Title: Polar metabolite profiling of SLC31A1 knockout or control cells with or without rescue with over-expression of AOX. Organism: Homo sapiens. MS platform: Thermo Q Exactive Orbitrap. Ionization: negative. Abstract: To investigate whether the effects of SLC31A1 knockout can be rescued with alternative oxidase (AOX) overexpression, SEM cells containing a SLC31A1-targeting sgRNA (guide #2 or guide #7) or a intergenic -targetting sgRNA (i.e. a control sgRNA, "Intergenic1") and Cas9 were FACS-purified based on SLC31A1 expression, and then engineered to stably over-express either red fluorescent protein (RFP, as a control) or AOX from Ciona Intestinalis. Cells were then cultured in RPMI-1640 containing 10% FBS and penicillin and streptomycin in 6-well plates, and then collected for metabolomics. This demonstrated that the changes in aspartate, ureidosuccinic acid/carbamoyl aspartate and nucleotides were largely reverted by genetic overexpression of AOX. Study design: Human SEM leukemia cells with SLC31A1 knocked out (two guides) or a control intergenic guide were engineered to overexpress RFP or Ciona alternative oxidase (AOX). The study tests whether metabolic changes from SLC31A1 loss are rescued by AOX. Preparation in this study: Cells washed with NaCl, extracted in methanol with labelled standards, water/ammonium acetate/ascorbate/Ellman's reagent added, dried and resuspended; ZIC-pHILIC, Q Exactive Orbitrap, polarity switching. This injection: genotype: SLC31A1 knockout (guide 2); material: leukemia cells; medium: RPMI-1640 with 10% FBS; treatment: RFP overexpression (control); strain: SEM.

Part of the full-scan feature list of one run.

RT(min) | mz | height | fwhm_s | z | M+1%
0.20 | 128.036 | 4.6e5 | 14 | - | -
0.41 | 91.022 | 4.0e5 | 6 | - | -
0.50 | 128.035 | 5.0e5 | 14 | - | -
0.50 | 91.022 | 3.7e5 | 17 | - | -
0.58 | 145.014 | 3.4e5 | 26 | - | -
0.70 | 128.035 | 4.7e5 | 17 | - | -
0.93 | 129.020 | 4.5e5 | 34 | - | -
0.96 | 80.965 | 5.3e5 | 37 | - | -
1.03 | 128.035 | 4.8e5 | 18 | - | -
1.03 | 145.014 | 3.3e5 | 19 | - | -
1.19 | 128.035 | 4.9e5 | 13 | - | -
1.19 | 91.022 | 3.8e5 | 20 | - | -
1.24 | 80.965 | 4.8e5 | 8 | - | -
1.45 | 465.305 | 8.4e4 | 6 | 1 | 27
1.45 | 821.539 | 7.3e4 | 8 | - | -
1.48 | 747.522 | 4.2e5 | 8 | - | -
1.48 | 819.524 | 1.3e5 | 8 | 1 | 53
1.48 | 865.511 | 1.1e5 | 6 | 1 | 57
1.48 | 773.541 | 1.1e5 | 8 | - | -
1.48 | 909.556 | 9.4e4 | 6 | - | -
1.50 | 654.305 | 1.6e6 | 7 | 1 | 28
1.50 | 883.541 | 1.0e6 | 8 | 1 | 54
1.50 | 297.154 | 5.6e5 | 9 | 1 | 15
1.50 | 834.534 | 5.3e5 | 8 | 1 | 71
1.50 | 836.553 | 5.3e5 | 8 | 1 | 47
1.50 | 786.536 | 4.1e5 | 9 | 1 | 63
1.50 | 748.534 | 3.9e5 | 12 | 1 | 44
1.50 | 484.306 | 3.9e5 | 8 | 1 | 28
1.50 | 810.535 | 3.6e5 | 8 | 1 | 57
1.50 | 760.521 | 3.5e5 | 9 | 1 | 45
1.50 | 861.558 | 3.3e5 | 9 | 1 | 47
1.50 | 312.291 | 3.3e5 | 9 | - | -
1.50 | 812.550 | 3.2e5 | 8 | - | -
1.50 | 284.260 | 3.0e5 | 12 | - | -
1.50 | 838.568 | 3.0e5 | 8 | 1 | 42
1.50 | 339.201 | 2.9e5 | 7 | - | -
1.50 | 863.572 | 2.8e5 | 7 | 1 | 42
1.50 | 626.275 | 2.4e5 | 9 | 1 | 28
1.50 | 857.526 | 2.3e5 | 7 | 1 | 42
1.50 | 911.571 | 2.1e5 | 9 | 1 | 42
1.50 | 393.770 | 1.8e5 | 7 | - | -
1.50 | 98.398 | 1.7e5 | 8 | - | -
1.50 | 775.555 | 1.6e5 | 12 | 1 | 70
1.50 | 746.516 | 1.6e5 | 13 | - | -
1.50 | 913.587 | 1.6e5 | 8 | - | -
1.50 | 534.303 | 1.4e5 | 7 | - | -
1.50 | 945.362 | 1.1e5 | 7 | - | -
1.50 | 298.943 | 1.1e5 | 7 | - | -
1.50 | 814.565 | 1.1e5 | 6 | - | -
1.50 | 473.283 | 1.0e5 | 4 | - | -
1.50 | 98.509 | 8.3e4 | 6 | - | -
1.52 | 311.169 | 1.3e6 | 7 | 1 | 16
1.52 | 325.185 | 1.2e6 | 9 | 1 | 20
1.52 | 485.992 | 2.3e5 | 12 | - | -
1.52 | 434.310 | 1.5e5 | 6 | - | -
1.52 | 328.287 | 1.1e5 | 9 | - | -
1.52 | 265.148 | 1.1e5 | 10 | - | -
1.52 | 697.296 | 9.2e4 | 9 | - | -
1.52 | 282.280 | 8.1e4 | 12 | - | -
1.53 | 764.530 | 4.7e5 | 13 | 1 | 50
1.53 | 363.979 | 1.5e5 | 7 | - | -
1.53 | 738.512 | 1.2e5 | 9 | - | -
1.53 | 294.983 | 8.7e4 | 9 | - | -
1.54 | 422.938 | 5.7e5 | 10 | - | -
1.54 | 455.972 | 2.8e5 | 9 | - | -
1.54 | 383.000 | 2.2e5 | 11 | - | -
1.54 | 253.218 | 1.2e5 | 6 | - | -
1.54 | 309.985 | 1.1e5 | 9 | - | -
1.54 | 536.505 | 9.0e4 | 9 | - | -
1.55 | 179.017 | 1.7e5 | 13 | - | -
1.55 | 423.229 | 1.6e5 | 6 | - | -
1.55 | 336.328 | 1.6e5 | 11 | - | -
1.55 | 506.979 | 1.5e5 | 9 | - | -
1.55 | 378.807 | 1.2e5 | 14 | - | -
1.55 | 279.234 | 8.4e4 | 6 | - | -
1.55 | 394.271 | 8.3e4 | 12 | - | -
1.55 | 94.996 | 8.0e4 | 6 | - | -
1.55 | 182.028 | 7.8e4 | 19 | - | -
1.57 | 284.269 | 6.9e5 | 10 | 1 | 13
1.57 | 305.019 | 2.2e5 | 7 | - | -
1.57 | 316.011 | 9.7e4 | 7 | - | -
1.57 | 289.024 | 8.1e4 | 10 | - | -
1.57 | 364.988 | 1.6e6 | 9 | 1 | 17
1.57 | 454.969 | 1.5e6 | 9 | - | -
1.57 | 347.035 | 1.5e6 | 9 | 1 | 19
1.57 | 265.029 | 1.2e6 | 10 | 1 | 12
1.57 | 275.980 | 9.0e5 | 7 | - | -
1.57 | 276.988 | 8.9e5 | 9 | 1 | 11
1.57 | 766.547 | 8.1e5 | 45 | 1 | 56
1.57 | 408.981 | 7.9e5 | 10 | 1 | 23
1.57 | 180.013 | 6.6e5 | 10 | - | -
1.57 | 260.993 | 6.4e5 | 9 | - | -
1.57 | 722.517 | 5.1e5 | 19 | 1 | 55
1.57 | 259.984 | 5.0e5 | 9 | - | -
1.57 | 212.003 | 4.7e5 | 24 | - | -
1.57 | 420.034 | 4.7e5 | 9 | 1 | 21
1.57 | 447.135 | 4.4e5 | 6 | 1 | 19
1.57 | 391.025 | 4.3e5 | 10 | - | -
1.57 | 224.003 | 4.2e5 | 9 | - | -
1.57 | 281.249 | 3.9e5 | 14 | 1 | 32
1.57 | 842.563 | 3.9e5 | 18 | - | -
1.57 | 227.202 | 3.6e5 | 10 | - | -
1.57 | 185.969 | 3.0e5 | 13 | - | -
1.57 | 168.966 | 2.8e5 | 10 | - | -
1.57 | 151.981 | 2.7e5 | 10 | - | -
1.57 | 269.249 | 2.7e5 | 8 | - | -
1.57 | 290.991 | 2.6e5 | 7 | - | -
1.57 | 426.989 | 2.3e5 | 7 | - | -
1.57 | 866.562 | 2.3e5 | 12 | - | -
1.57 | 105.751 | 2.2e5 | 10 | - | -
1.57 | 94.753 | 2.2e5 | 10 | - | -
1.57 | 456.967 | 2.2e5 | 11 | - | -
1.57 | 422.768 | 2.1e5 | 6 | - | -
1.57 | 154.996 | 2.0e5 | 6 | - | -
1.57 | 337.013 | 2.0e5 | 9 | - | -
1.57 | 289.980 | 1.9e5 | 5 | - | -
1.57 | 257.990 | 1.8e5 | 7 | - | -
1.57 | 774.548 | 1.7e5 | 12 | - | -
1.57 | 210.041 | 1.7e5 | 27 | - | -
1.57 | 108.004 | 1.6e5 | 13 | - | -
1.57 | 743.546 | 1.5e5 | 43 | - | -
1.57 | 716.528 | 1.4e5 | 44 | - | -
1.57 | 150.015 | 1.3e5 | 4 | - | -
1.57 | 341.061 | 1.2e5 | 9 | - | -
1.57 | 897.610 | 1.2e5 | 9 | - | -
1.57 | 698.563 | 1.2e5 | 10 | - | -
1.57 | 106.996 | 1.1e5 | 12 | - | -
1.57 | 239.129 | 1.1e5 | 13 | - | -
1.57 | 248.582 | 1.1e5 | 3 | - | -
1.57 | 154.985 | 1.1e5 | 6 | - | -
1.57 | 154.963 | 9.8e4 | 7 | - | -
1.57 | 815.034 | 9.2e4 | 6 | - | -
1.57 | 229.986 | 8.1e4 | 12 | - | -
1.57 | 321.001 | 8.0e4 | 4 | - | -
1.57 | 303.016 | 7.9e4 | 4 | - | -
1.57 | 279.161 | 7.8e4 | 8 | - | -
1.57 | 306.027 | 7.6e4 | 12 | - | -
1.59 | 225.010 | 8.8e4 | 11 | - | -
1.60 | 870.593 | 6.8e5 | 19 | 1 | 37
1.60 | 818.561 | 6.6e5 | 21 | 1 | 52
1.60 | 750.551 | 4.6e5 | 50 | 1 | 59
1.60 | 798.255 | 3.7e5 | 9 | 1 | 50
1.60 | 822.584 | 2.5e5 | 42 | - | -
1.60 | 241.218 | 2.1e5 | 9 | - | -
1.60 | 274.003 | 2.0e5 | 8 | - | -
1.60 | 248.080 | 1.9e5 | 9 | - | -
1.60 | 122.991 | 1.8e5 | 10 | - | -
1.60 | 388.062 | 1.7e5 | 7 | - | -
1.60 | 894.593 | 1.7e5 | 22 | 1 | 52
1.60 | 318.999 | 1.6e5 | 9 | - | -
1.60 | 334.002 | 1.5e5 | 7 | - | -
1.60 | 892.578 | 1.4e5 | 16 | - | -
1.60 | 828.581 | 1.0e5 | 18 | - | -
1.60 | 855.602 | 1.0e5 | 12 | - | -
1.60 | 164.018 | 1.0e5 | 7 | - | -
1.60 | 271.228 | 9.0e4 | 6 | - | -
1.62 | 846.595 | 1.2e6 | 27 | - | -
1.62 | 792.545 | 9.9e5 | 16 | 1 | 46
1.62 | 309.171 | 8.7e5 | 9 | 1 | 20
1.62 | 868.578 | 4.9e5 | 15 | 1 | 61
1.62 | 742.543 | 2.7e5 | 52 | - | -
1.62 | 844.578 | 2.7e5 | 21 | 1 | 63
1.62 | 205.160 | 2.0e5 | 30 | - | -
1.62 | 843.567 | 1.6e5 | 18 | - | -
1.62 | 349.978 | 1.5e5 | 8 | - | -
1.62 | 351.005 | 1.3e5 | 11 | - | -
1.62 | 239.060 | 1.1e5 | 14 | - | -
1.62 | 199.983 | 9.8e4 | 52 | - | -
1.62 | 213.186 | 9.5e4 | 45 | - | -
1.62 | 816.545 | 8.2e4 | 9 | - | -
1.62 | 332.975 | 7.9e4 | 3 | - | -
1.62 | 724.528 | 7.5e4 | 9 | - | -
1.65 | 269.140 | 1.5e5 | 7 | - | -
1.65 | 223.029 | 1.0e5 | 15 | - | -
1.65 | 153.990 | 9.4e4 | 10 | - | -
1.65 | 832.576 | 9.3e4 | 10 | - | -
1.65 | 223.134 | 9.2e4 | 7 | - | -
1.65 | 185.082 | 7.8e4 | 6 | - | -
1.65 | 247.171 | 7.5e4 | 3 | - | -
1.65 | 297.048 | 7.4e4 | 15 | - | -
1.67 | 794.556 | 2.2e5 | 25 | 1 | 39
1.67 | 258.008 | 1.9e5 | 9 | - | -
1.67 | 528.273 | 1.9e5 | 11 | 1 | 33
1.67 | 896.609 | 1.6e5 | 19 | - | -
1.67 | 806.561 | 1.3e5 | 13 | - | -
1.67 | 123.056 | 7.5e4 | 12 | - | -
1.70 | 847.598 | 5.6e5 | 27 | - | -
1.70 | 860.617 | 1.5e5 | 16 | - | -
1.70 | 185.155 | 1.4e5 | 42 | - | -
1.70 | 854.600 | 9.7e4 | 21 | - | -
1.70 | 761.552 | 9.5e4 | 12 | - | -
1.70 | 249.150 | 9.1e4 | 11 | - | -
1.72 | 763.567 | 6.5e5 | 19 | 1 | 46
1.72 | 135.030 | 5.4e5 | 9 | - | -
1.72 | 872.607 | 1.7e5 | 31 | - | -
1.72 | 498.289 | 1.6e5 | 12 | 1 | 33
1.72 | 806.597 | 1.2e5 | 40 | - | -
1.72 | 480.310 | 7.9e4 | 15 | - | -
1.72 | 616.475 | 7.7e4 | 16 | - | -
1.72 | 861.557 | 7.6e4 | 25 | 1 | 57
1.72 | 699.502 | 7.5e4 | 24 | - | -
1.75 | 112.988 | 1.5e5 | 37 | - | -
1.75 | 673.487 | 8.2e4 | 4 | - | -
1.75 | 838.567 | 7.7e4 | 12 | - | -
1.77 | 333.092 | 8.4e5 | 22 | 1 | 22
1.77 | 289.102 | 2.5e5 | 23 | 1 | 19
1.77 | 584.359 | 1.5e5 | 9 | 1 | 36
1.77 | 179.056 | 1.1e5 | 34 | - | -
1.77 | 145.051 | 8.6e4 | 49 | - | -
1.77 | 861.620 | 8.4e4 | 22 | - | -
1.77 | 850.615 | 7.9e4 | 7 | - | -
1.80 | 192.049 | 1.2e6 | 24 | 1 | 12
1.80 | 158.127 | 1.4e5 | 43 | - | -
1.82 | 456.973 | 3.2e5 | 31 | - | -
1.82 | 423.021 | 2.1e5 | 9 | - | -
1.82 | 226.030 | 1.1e5 | 7 | - | -
1.82 | 423.228 | 9.9e4 | 9 | - | -
1.82 | 154.002 | 9.7e4 | 9 | - | -
1.82 | 757.101 | 9.0e4 | 7 | - | -
1.82 | 129.056 | 8.9e4 | 24 | - | -
1.82 | 874.623 | 8.0e4 | 33 | - | -
1.82 | 171.067 | 7.9e4 | 33 | - | -
1.84 | 378.968 | 1.7e5 | 10 | - | -
1.84 | 551.959 | 8.2e4 | 13 | - | -
1.84 | 349.978 | 2.0e5 | 28 | - | -
1.84 | 379.028 | 1.5e5 | 13 | - | -
1.84 | 332.975 | 1.2e5 | 15 | - | -
1.84 | 379.203 | 1.1e5 | 9 | - | -
1.84 | 94.115 | 8.3e4 | 7 | - | -
1.84 | 383.008 | 8.3e4 | 7 | - | -
1.84 | 639.902 | 8.2e4 | 9 | - | -
1.84 | 556.328 | 8.1e4 | 7 | - | -
1.84 | 156.001 | 7.6e4 | 19 | - | -
1.87 | 350.985 | 1.5e5 | 10 | - | -
1.89 | 503.973 | 1.1e5 | 14 | - | -
1.92 | 135.030 | 5.5e5 | 6 | - | -
1.96 | 354.963 | 7.5e4 | 11 | - | -
1.97 | 157.124 | 1.6e6 | 45 | - | -
1.99 | 226.181 | 9.7e4 | 16 | - | -
1.99 | 114.020 | 7.6e4 | 31 | - | -
2.02 | 279.045 | 3.3e5 | 25 | 1 | 13
2.02 | 212.012 | 1.7e5 | 13 | - | -
2.02 | 323.035 | 1.5e5 | 8 | - | -
2.02 | 790.552 | 1.1e5 | 27 | - | -
2.02 | 201.114 | 9.8e4 | 21 | - | -
2.02 | 108.003 | 8.7e4 | 7 | - | -
2.02 | 154.002 | 8.3e4 | 9 | - | -
2.04 | 143.108 | 7.8e5 | 51 | 1 | 10
2.04 | 226.007 | 1.4e5 | 19 | - | -
2.04 | 482.255 | 1.1e5 | 32 | - | -
2.04 | 179.017 | 1.1e5 | 12 | - | -
2.04 | 277.991 | 9.6e4 | 5 | - | -
2.04 | 153.992 | 9.6e4 | 6 | - | -
2.04 | 182.028 | 9.1e4 | 6 | - | -
2.04 | 94.114 | 8.4e4 | 6 | - | -
2.04 | 226.030 | 8.4e4 | 9 | - | -
2.04 | 272.050 | 8.3e4 | 9 | - | -
2.04 | 177.092 | 7.7e4 | 24 | - | -
2.04 | 168.984 | 7.7e4 | 12 | - | -
2.06 | 350.015 | 1.6e5 | 28 | - | -
2.06 | 393.022 | 1.5e5 | 27 | - | -
2.07 | 346.051 | 1.4e6 | 37 | - | -
2.07 | 302.061 | 7.4e5 | 37 | - | -
2.07 | 457.054 | 3.7e5 | 10 | 1 | 20
2.07 | 744.559 | 3.0e5 | 58 | - | -
2.07 | 209.010 | 2.5e5 | 21 | - | -
2.07 | 272.063 | 2.2e5 | 12 | - | -
2.07 | 378.024 | 1.6e5 | 10 | - | -
2.07 | 770.061 | 1.5e5 | 12 | - | -
2.07 | 243.180 | 1.3e5 | 21 | - | -
2.07 | 422.958 | 1.2e5 | 7 | - | -
2.07 | 154.996 | 1.1e5 | 7 | - | -
2.07 | 151.010 | 9.9e4 | 13 | - | -
2.07 | 254.052 | 9.0e4 | 9 | - | -
2.07 | 284.050 | 8.9e4 | 12 | - | -
2.07 | 383.008 | 7.8e4 | 10 | - | -
2.07 | 416.948 | 7.6e4 | 24 | - | -
2.09 | 458.971 | 1.2e5 | 27 | - | -
2.09 | 393.982 | 9.9e4 | 12 | - | -
2.09 | 268.073 | 1.9e5 | 22 | - | -
2.09 | 448.307 | 1.5e5 | 13 | - | -
2.09 | 197.996 | 1.4e5 | 10 | - | -
2.09 | 251.483 | 1.0e5 | 12 | - | -
2.09 | 348.047 | 8.3e4 | 12 | - | -
2.09 | 239.140 | 8.0e4 | 22 | - | -
2.11 | 347.054 | 2.4e5 | 34 | - | -
2.11 | 336.014 | 9.7e4 | 10 | - | -
2.12 | 242.176 | 8.9e5 | 37 | - | -
2.12 | 129.092 | 6.6e5 | 41 | - | -
2.12 | 171.139 | 4.9e5 | 52 | - | -
2.12 | 423.021 | 1.7e5 | 7 | - | -
2.12 | 71.890 | 1.3e5 | 6 | - | -
2.12 | 295.898 | 1.2e5 | 9 | - | -
2.12 | 182.038 | 1.1e5 | 7 | - | -
2.12 | 96.009 | 7.8e4 | 33 | - | -
2.14 | 185.987 | 1.1e5 | 18 | - | -
2.17 | 848.609 | 6.5e5 | 60 | 1 | 42
2.17 | 148.987 | 2.2e5 | 6 | - | -
2.17 | 96.970 | 1.5e5 | 99 | - | -
2.17 | 303.064 | 1.4e5 | 30 | - | -
2.17 | 153.023 | 1.1e5 | 9 | - | -
2.17 | 856.614 | 8.8e4 | 7 | - | -
2.17 | 154.088 | 8.5e4 | 27 | - | -
2.19 | 171.103 | 2.4e5 | 54 | - | -
2.19 | 745.562 | 2.2e5 | 18 | - | -
2.19 | 228.161 | 1.4e5 | 9 | - | -
2.19 | 71.890 | 1.4e5 | 6 | - | -
2.19 | 668.971 | 7.4e4 | 23 | - | -
2.19 | 130.096 | 7.4e4 | 7 | - | -
2.22 | 129.056 | 1.5e6 | 6 | - | -
2.22 | 236.003 | 3.5e5 | 10 | - | -
2.22 | 179.000 | 2.9e5 | 6 | - | -
2.22 | 149.000 | 2.5e5 | 9 | - | -
2.22 | 148.946 | 1.2e5 | 9 | - | -
2.22 | 163.077 | 1.1e5 | 25 | - | -
2.22 | 121.998 | 8.9e4 | 9 | - | -
2.22 | 193.052 | 8.3e4 | 9 | - | -
2.24 | 199.976 | 1.0e6 | 10 | 1 | 9
2.24 | 125.988 | 9.3e5 | 10 | - | -
2.24 | 126.996 | 7.7e5 | 10 | - | -
2.24 | 503.982 | 3.5e5 | 9 | - | -
2.24 | 182.046 | 3.4e5 | 9 | - | -
2.24 | 197.013 | 3.2e5 | 9 | - | -
2.24 | 178.983 | 3.2e5 | 9 | - | -
2.24 | 127.985 | 3.1e5 | 10 | - | -
2.24 | 277.029 | 2.8e5 | 9 | 1 | 22
2.24 | 141.983 | 2.8e5 | 10 | - | -
2.24 | 128.993 | 2.7e5 | 7 | - | -
2.24 | 192.013 | 2.3e5 | 12 | - | -
2.24 | 279.993 | 1.3e5 | 5 | - | -
2.24 | 173.119 | 1.3e5 | 29 | - | -
2.24 | 146.025 | 1.2e5 | 63 | - | -
2.24 | 151.001 | 1.1e5 | 13 | - | -
2.24 | 206.005 | 1.0e5 | 9 | - | -
2.24 | 152.035 | 9.5e4 | 13 | - | -
2.24 | 199.010 | 8.8e4 | 7 | - | -
2.24 | 143.980 | 7.8e4 | 7 | - | -
2.27 | 149.000 | 3.4e5 | 14 | - | -
2.27 | 515.982 | 1.1e5 | 11 | - | -
2.27 | 130.059 | 9.0e4 | 27 | - | -
2.27 | 443.039 | 7.6e4 | 10 | - | -
2.27 | 155.072 | 7.5e4 | 6 | - | -
2.29 | 151.051 | 5.5e5 | 8 | - | -
2.29 | 123.010 | 1.9e5 | 13 | - | -
2.29 | 497.093 | 1.3e5 | 5 | 1 | 45
2.29 | 257.981 | 1.2e5 | 3 | - | -
2.29 | 117.046 | 9.2e4 | 17 | - | -
2.29 | 182.038 | 7.8e4 | 21 | - | -
2.29 | 141.092 | 7.4e4 | 6 | - | -
2.31 | 461.041 | 1.5e6 | 8 | 1 | 20
2.31 | 661.058 | 5.0e5 | 8 | 1 | 32
2.31 | 475.111 | 4.4e5 | 5 | 1 | 26
2.31 | 526.165 | 7.9e4 | 9 | 1 | 30
2.32 | 149.036 | 1.1e6 | 36 | - | -
2.32 | 136.054 | 4.3e5 | 9 | - | -
2.32 | 107.061 | 4.1e5 | 8 | - | -
2.32 | 133.041 | 2.9e5 | 9 | - | -
2.32 | 197.997 | 1.2e5 | 15 | - | -
2.32 | 229.023 | 1.0e5 | 8 | - | -
2.32 | 183.103 | 8.7e4 | 21 | - | -
2.32 | 95.025 | 7.7e4 | 11 | - | -
2.32 | 312.997 | 7.6e4 | 8 | - | -
2.34 | 182.987 | 2.3e5 | 12 | - | -
2.34 | 570.041 | 1.7e5 | 31 | - | -
2.34 | 135.014 | 1.4e5 | 9 | - | -
2.34 | 196.007 | 7.8e4 | 20 | - | -
2.34 | 306.968 | 7.5e4 | 24 | - | -
2.34 | 819.563 | 7.5e4 | 6 | - | -
2.36 | 381.981 | 5.4e5 | 11 | - | -
2.37 | 201.113 | 9.2e4 | 11 | - | -
2.37 | 752.562 | 8.8e4 | 17 | - | -
2.37 | 171.067 | 8.2e4 | 12 | - | -
2.39 | 157.087 | 1.9e5 | 38 | - | -
2.39 | 112.988 | 1.5e5 | 18 | - | -
2.39 | 123.010 | 1.5e5 | 6 | - | -
2.39 | 120.995 | 9.6e4 | 6 | - | -
2.39 | 187.098 | 7.8e4 | 18 | - | -
2.39 | 605.971 | 7.6e4 | 8 | - | -
2.39 | 382.984 | 7.6e4 | 20 | - | -
2.42 | 147.057 | 6.4e5 | 33 | - | -
2.42 | 228.161 | 1.0e5 | 14 | - | -
2.42 | 121.004 | 9.9e4 | 8 | - | -
2.42 | 224.987 | 9.2e4 | 21 | - | -
2.42 | 147.987 | 8.6e4 | 26 | - | -
2.42 | 194.007 | 7.5e4 | 15 | - | -
2.44 | 179.000 | 3.9e5 | 17 | - | -
2.44 | 149.000 | 3.3e5 | 17 | - | -
2.44 | 121.983 | 2.6e5 | 66 | - | -
2.44 | 179.056 | 2.1e5 | 8 | - | -
2.44 | 149.042 | 1.6e5 | 33 | - | -
2.44 | 279.992 | 9.9e4 | 6 | - | -
2.47 | 177.031 | 3.8e5 | 32 | - | -
2.47 | 178.984 | 3.4e5 | 18 | - | -
2.47 | 148.988 | 2.9e5 | 6 | - | -
2.47 | 130.017 | 1.2e5 | 20 | - | -
2.47 | 116.035 | 9.8e4 | 17 | - | -
2.47 | 140.035 | 8.7e4 | 35 | - | -
2.47 | 504.984 | 8.1e4 | 18 | - | -
2.47 | 151.040 | 7.5e4 | 12 | - | -
2.49 | 261.937 | 5.8e5 | 12 | - | -
